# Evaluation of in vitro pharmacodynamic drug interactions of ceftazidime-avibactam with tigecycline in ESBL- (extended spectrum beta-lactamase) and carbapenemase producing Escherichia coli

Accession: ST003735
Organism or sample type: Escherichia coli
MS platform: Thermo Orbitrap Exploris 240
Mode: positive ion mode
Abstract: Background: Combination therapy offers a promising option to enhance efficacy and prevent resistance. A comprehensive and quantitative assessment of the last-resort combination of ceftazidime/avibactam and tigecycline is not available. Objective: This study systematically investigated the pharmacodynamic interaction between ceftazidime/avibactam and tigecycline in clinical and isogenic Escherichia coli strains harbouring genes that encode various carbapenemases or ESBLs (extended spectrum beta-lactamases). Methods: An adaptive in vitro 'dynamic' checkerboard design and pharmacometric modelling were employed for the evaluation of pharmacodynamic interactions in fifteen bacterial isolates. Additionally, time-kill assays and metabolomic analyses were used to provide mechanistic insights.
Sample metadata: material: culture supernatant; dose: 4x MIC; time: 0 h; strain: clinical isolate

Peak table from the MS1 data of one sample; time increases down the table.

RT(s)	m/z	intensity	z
190	227.1251	5.7e5	-
192	415.2547	1.6e6	1
192	217.1366	5.7e5	-
193	357.1652	2.3e6	1
193	120.0653	1.4e6	-
193	362.2069	5.8e5	1
194	231.1620	1.5e6	-
194	130.0497	1.2e6	-
195	229.1470	1.1e6	-
195	587.3274	7.0e5	1
196	487.3120	1.0e6	1
196	654.3479	5.3e5	-
197	293.6470	6.5e5	-
198	556.3696	2.2e6	1
198	227.1752	1.1e6	-
198	313.1543	8.3e5	1
199	70.0650	3.9e6	-
199	305.1489	1.7e6	1
199	249.0901	1.4e6	1
199	619.3438	9.3e5	-
199	641.4221	9.0e5	-
201	185.1282	1.1e6	-
201	199.1803	6.2e5	-
201	655.4378	5.8e5	-
202	578.3544	1.5e6	-
202	417.2162	8.5e5	-
202	479.2526	6.6e5	1
203	643.4378	2.9e6	1
203	229.1474	1.0e6	-
203	132.1017	5.2e6	-
203	413.2755	3.1e6	1
203	346.2333	1.6e6	-
203	586.2862	1.3e6	1
203	584.3216	6.7e5	1
204	459.2597	3.1e6	-
204	653.4200	7.0e5	1
204	106.0496	5.2e5	-
205	297.1264	6.3e6	1
205	213.1596	3.3e6	1
205	404.1530	2.0e6	1
205	445.3016	1.5e6	1
206	631.2964	7.7e5	1
207	633.3121	2.8e6	1
207	316.2145	1.2e6	-
208	359.1598	3.7e6	1
208	460.2633	1.1e6	-
208	718.3645	8.5e5	1
208	104.1040	8.1e5	-
209	104.1091	1.5e6	-
209	148.1138	5.4e5	-
211	132.1017	6.8e6	-
211	171.1490	5.2e6	-
211	437.3693	1.5e6	1
211	298.2121	6.7e5	-
211	619.4744	6.6e5	-
212	231.1819	1.1e6	-
212	364.1863	7.5e5	-
212	73.0838	6.6e5	-
212	617.4222	5.6e5	-
213	259.1651	9.9e5	-
213	317.2198	9.1e5	-
214	245.1282	7.9e5	-
214	104.0922	5.4e5	-
215	231.1625	5.0e6	-
215	547.3890	2.9e6	1
215	121.0646	1.6e6	-
215	318.2294	1.3e6	-
215	281.0984	1.2e6	-
215	231.1577	1.1e6	-
215	228.4165	9.3e5	-
215	542.3906	7.9e5	-
215	231.1495	6.3e5	-
215	633.4441	6.0e5	-
215	316.2348	5.5e5	-
216	399.2599	4.2e6	-
216	651.4064	2.7e6	1
216	550.3340	2.7e6	1
216	302.2071	2.0e6	-
216	532.3697	1.4e6	1
216	200.1473	1.1e6	-
216	570.3026	6.6e5	-
217	72.0794	3.2e6	-
217	219.1490	1.5e6	1
217	358.1734	6.1e5	-
217	172.1524	6.0e5	-
217	156.0766	5.2e5	-
217	231.1798	1.9e6	-
217	564.3384	1.8e6	1
217	482.2967	1.1e6	-
217	497.2422	1.1e6	1
217	629.4222	9.3e5	-
217	229.0972	7.8e5	-
217	619.2995	6.1e5	-
218	232.1672	5.4e6	-
218	185.1646	4.6e6	-
218	566.3542	2.8e6	1
218	247.1437	2.5e6	-
218	338.2045	1.7e6	-
218	270.1819	1.2e6	-
218	557.4012	1.0e6	-
218	400.2634	1.0e6	-
218	228.4184	8.2e5	-
218	702.3904	6.5e5	-
218	382.1969	5.8e5	-
218	374.1474	5.3e5	-
219	270.2017	1.5e6	-
219	585.4072	6.4e5	-
220	342.2381	5.4e5	-
221	231.1760	6.4e6	-
221	231.2170	1.5e6	-
221	354.1787	1.1e6	1
221	73.0840	9.5e5	-
221	186.1680	7.0e5	-
222	231.1627	6.2e6	-
222	233.1741	3.3e6	-
222	271.1893	3.2e6	1
222	231.1854	9.2e5	-
224	120.0806	1.7e6	-
224	87.0996	1.3e6	-
224	461.3329	7.0e5	-
224	560.3282	5.7e5	-
225	491.2858	6.1e6	-
225	461.2423	3.2e6	1
225	112.0868	2.4e6	-
225	279.1334	9.6e5	-
225	69.0697	7.7e5	-
226	236.1158	1.3e6	-
226	86.0947	1.0e6	-
226	272.1994	8.9e5	-
226	200.1279	8.8e5	-
226	760.4699	5.7e5	1
227	342.2496	1.5e6	-
227	231.1834	1.3e6	-
227	639.4184	1.1e6	1
227	548.3645	7.3e5	-
227	231.1552	7.1e5	-
227	556.3331	6.3e5	1
228	492.2894	1.9e6	-
228	665.3381	1.2e6	1
229	385.2442	3.9e6	1
229	562.3804	7.8e5	-
229	493.2286	1.6e6	1
229	723.3909	1.2e6	-
230	435.1757	1.2e6	-
231	160.1330	2.4e6	-
231	196.0966	6.3e5	-
232	221.0919	4.2e6	1
232	627.4064	1.5e6	1
232	257.1858	8.3e5	-
232	639.4052	6.0e5	-
232	330.1655	5.2e5	-
233	271.1762	1.3e6	1
233	542.3541	1.2e6	1
233	548.2837	9.6e5	-
233	221.1032	9.0e5	-
237	131.1177	2.2e6	-
237	779.5122	7.8e5	1
237	259.1286	5.5e5	-
238	229.2000	6.3e5	-
239	150.0581	2.3e6	-
242	442.2655	1.8e6	1
242	348.1948	1.1e6	-
242	576.3413	1.0e6	-
242	335.1710	6.2e5	-
242	120.0806	3.0e6	-
242	426.2019	1.8e6	-
242	532.3097	1.2e6	-
243	327.2103	3.3e6	-
243	738.4746	2.6e6	1
244	229.1062	1.5e6	-
245	454.2654	7.4e5	-
245	431.2288	6.4e5	-
248	751.5060	1.1e6	1
249	229.1267	8.2e5	-
249	229.1800	7.1e5	-
249	570.3489	5.7e5	-
250	355.1496	4.3e6	1
250	339.1659	3.1e6	-
250	295.1760	2.9e6	-
250	583.2963	2.3e6	-
250	232.1617	9.3e5	-
250	84.0806	6.5e5	-
250	429.2704	6.0e5	-
250	412.2106	5.7e5	-
250	591.3526	5.6e5	-
251	311.1598	2.0e6	1
251	596.3280	9.2e5	1
251	392.1925	7.4e5	-
251	273.1554	6.5e5	-
252	244.1928	6.0e5	-
252	229.1883	5.2e5	-
253	635.4116	4.0e6	-
253	230.1652	1.2e6	-
253	578.3209	1.0e6	1
253	656.3646	9.1e5	-
253	663.3223	8.6e5	-
253	584.2997	8.0e5	-
254	229.1446	4.9e6	-
254	395.2367	4.4e6	-
254	583.3918	1.5e6	1
254	86.0949	8.5e5	-
254	267.1102	5.4e5	-
255	72.0806	3.2e6	-
255	229.1704	1.4e6	-
255	416.2152	9.4e5	-
255	74.0711	5.8e6	-
255	636.4150	1.6e6	-
255	432.1891	1.1e6	-
255	558.3127	5.6e5	-
256	183.1490	2.5e6	-
256	530.3541	1.9e6	1
256	251.1365	1.7e6	-
256	587.3866	1.3e6	1
256	669.3956	1.2e6	-
256	467.2970	1.0e6	-
256	543.3606	6.9e5	-
256	396.2393	5.9e5	-
257	539.3181	6.6e6	1
257	457.3015	2.2e6	-
257	657.4170	5.3e5	-
258	229.1999	2.0e6	1
258	229.1333	1.3e6	-
258	552.2786	8.9e5	-
258	725.4431	6.8e5	-
259	229.1422	3.0e6	1
259	229.2018	3.0e6	1
259	361.1948	2.2e6	-
259	229.1683	1.6e6	-
259	574.3800	5.3e5	-
260	214.1185	2.5e6	-
260	742.4696	1.6e6	1
260	536.3047	1.1e6	-
260	100.0755	1.0e6	-
260	686.3594	8.4e5	-
260	527.3070	6.8e5	-
262	471.3005	4.1e6	-
262	219.1337	6.2e5	-
263	72.0806	2.1e6	-
263	698.4435	2.0e6	1
263	334.1794	1.4e6	-
263	346.2332	8.7e5	-
263	244.1924	8.2e5	-
263	562.3261	6.9e5	-
263	611.3751	5.9e5	-
265	229.1054	1.5e6	-
265	242.1796	1.5e6	-
265	181.0970	1.1e6	-
265	607.3804	9.3e5	-
266	423.2598	2.9e6	1
266	417.2162	2.7e6	-
266	243.1830	1.4e6	-
266	299.1599	1.4e6	-
266	212.0740	1.3e6	-
266	508.2525	8.7e5	-
266	458.2129	7.6e5	-
266	620.3643	6.1e5	-
266	472.3031	5.4e5	-
266	633.3962	5.3e5	1
266	561.3002	5.2e5	-
267	225.1598	5.0e6	1
267	711.4750	1.7e6	1
267	229.2032	1.4e6	-
267	755.5010	1.3e6	1
267	229.1088	1.3e6	-
267	701.4431	7.4e5	1
267	492.2788	6.1e5	-
268	70.0641	3.5e6	-
268	663.4276	2.5e6	-
268	559.3803	1.1e6	-
268	714.4747	1.0e6	-
268	474.2998	1.0e6	-
268	543.3859	7.1e5	-
268	591.3526	6.3e5	-
268	358.2081	1.4e6	-
268	297.1553	7.1e5	-
268	547.3523	7.1e5	-
268	685.4092	7.1e5	-
269	201.1232	5.6e6	1
269	173.1283	5.4e6	1
269	72.0806	2.5e6	-
270	473.2964	3.7e6	-
270	87.0996	2.9e6	-
270	392.2176	2.3e6	1
270	214.0861	2.1e6	1
270	158.0962	1.7e6	-
270	562.3695	1.1e6	-
270	664.4307	8.8e5	-
270	188.0704	6.1e5	-
270	414.2343	5.6e5	-
271	433.2440	9.1e5	-
272	221.0918	1.2e6	-
272	387.1217	6.7e5	-
273	626.3748	2.8e6	1
273	287.1710	1.8e6	1
273	302.2070	1.7e6	-
273	295.1533	9.9e5	-
273	130.0973	7.6e5	-
273	277.1543	6.0e5	-
273	297.1263	5.9e5	-
274	546.3490	1.9e6	-
274	564.3382	1.2e6	1
274	296.1621	7.1e5	-
274	522.2549	6.4e5	-
274	249.1594	5.7e5	-
275	319.2051	7.6e5	-
275	666.3331	6.5e5	-
275	554.3174	5.3e5	-
277	589.3221	1.1e6	1
278	523.3119	2.6e6	1
278	103.0541	2.6e6	1
278	136.0756	1.9e6	-
278	104.0527	9.4e5	-
278	333.1206	8.4e5	-
279	311.1022	4.8e6	1
279	557.2961	1.4e6	-
279	166.0798	1.3e6	-
279	278.1383	7.3e5	-
279	354.2132	6.4e5	-
279	317.1468	6.1e5	-
279	557.3647	5.4e5	-
280	166.0810	2.7e6	-
280	355.2336	5.5e5	-
281	207.0874	1.3e6	-
281	371.1768	6.3e5	-
281	263.1592	6.0e5	-
281	288.1484	2.3e6	-
281	167.0832	1.3e6	-
281	523.2391	9.9e5	-
281	452.2498	7.6e5	-
281	358.1607	5.8e5	-
282	72.0802	1.6e6	-
282	443.2496	8.0e5	-
283	263.1313	6.2e6	1
283	103.0541	4.4e6	-
283	370.1735	4.0e6	-
283	187.1439	3.1e6	-
283	314.2071	2.5e6	-
283	596.3546	1.1e6	-
283	595.2754	1.1e6	-
283	228.4187	1.1e6	-
283	612.3052	9.6e5	-
283	614.2706	9.5e5	-
283	542.3540	9.4e5	-
283	236.0915	8.6e5	-
283	541.2973	6.8e5	-
283	586.3073	6.6e5	-
283	561.2908	6.2e5	-
284	354.1995	2.7e6	1
284	190.0861	2.0e6	-
284	333.1440	1.5e6	1
284	263.1946	1.3e6	-
284	468.2812	8.8e5	-
284	121.0776	6.3e5	-
284	458.3050	5.6e5	-
285	166.0906	3.7e6	-
285	107.0490	1.2e6	-
285	166.0565	1.2e6	-
285	600.3230	1.1e6	-
285	263.1601	9.8e5	-
285	166.0977	6.2e5	-
286	103.0541	5.1e6	1
286	192.1018	4.7e6	1
286	491.2859	3.2e6	1
286	268.1329	2.6e6	-
286	65.7851	2.1e6	-
287	131.0490	3.8e6	-
287	126.1007	3.4e6	-
287	537.2547	2.4e6	-
287	167.0833	1.6e6	-
287	132.0983	1.5e6	-
287	152.0564	1.0e6	-
287	245.1282	8.2e5	-
287	65.7845	6.9e5	-
288	149.0595	6.8e6	1
288	264.1360	5.1e6	-
288	525.2702	4.6e6	1
288	285.1207	3.5e6	1
288	305.1737	2.7e6	1
288	228.4167	1.6e6	-
288	346.2335	7.7e5	-
288	632.3367	6.2e5	-
288	171.1028	5.6e5	-
289	263.1267	2.8e6	1
289	263.1558	2.1e6	-
289	263.1178	1.5e6	-
289	178.0862	1.4e6	-
289	509.2390	1.3e6	-
289	481.2653	1.1e6	-
289	166.0949	1.1e6	-
289	166.0765	9.4e5	-
289	267.1103	9.3e5	-
289	269.1364	5.3e5	-
290	301.0946	3.3e6	1
290	166.0819	3.1e6	-
290	105.0698	1.9e6	-
290	120.0778	1.1e6	-
290	235.1521	9.7e5	-
290	352.1631	8.4e5	-
290	118.0650	7.2e5	-
290	547.2518	6.0e5	-
